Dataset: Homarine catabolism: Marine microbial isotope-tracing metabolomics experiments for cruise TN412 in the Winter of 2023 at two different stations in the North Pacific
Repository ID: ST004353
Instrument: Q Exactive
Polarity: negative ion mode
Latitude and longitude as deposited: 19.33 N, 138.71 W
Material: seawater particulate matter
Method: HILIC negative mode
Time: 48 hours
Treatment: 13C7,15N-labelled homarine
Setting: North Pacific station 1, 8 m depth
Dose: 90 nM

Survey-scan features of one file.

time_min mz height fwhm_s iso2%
4.09 136.990 1.5e5 11 -
4.09 78.918 3.2e4 10 -
4.10 61.027 7.6e4 8 -
4.10 173.045 6.1e4 19 -
4.10 157.011 3.8e4 7 -
4.10 212.876 3.3e4 8 -
4.12 71.013 3.3e4 5 -
4.13 111.019 6.8e4 25 -
4.15 61.004 6.6e4 14 -
4.15 135.035 3.8e4 6 -
4.16 123.901 3.5e4 16 -
4.18 101.060 1.4e5 124 -
4.18 61.009 3.9e4 9 -
4.18 112.984 3.6e4 7 -
4.19 129.055 5.9e4 87 -
4.19 61.016 4.4e4 5 -
4.21 107.035 1.7e5 4 -
4.21 114.935 1.5e5 27 -
4.21 268.925 3.8e4 8 -
4.22 417.976 3.2e4 6 -
4.22 560.876 2.9e4 6 -
4.22 249.046 2.6e4 9 -
4.24 194.906 4.0e4 21 -
4.27 284.268 1.0e5 196 -
4.27 61.027 7.1e4 7 -
4.27 311.169 5.1e4 32 -
4.29 138.038 3.8e4 23 -
4.29 211.278 3.5e4 6 -
4.30 91.029 9.6e4 11 -
4.30 61.017 5.9e4 7 -
4.30 103.998 4.9e4 43 -
4.30 71.013 4.5e4 28 -
4.32 117.018 2.9e4 8 -
4.33 101.023 4.1e4 6 -
4.33 112.985 3.0e4 8 -
4.35 124.018 2.7e4 6 -
4.36 80.916 3.3e4 13 -
4.38 96.959 2.2e5 4 -
4.38 61.002 2.0e5 5 -
4.38 61.027 7.4e4 21 -
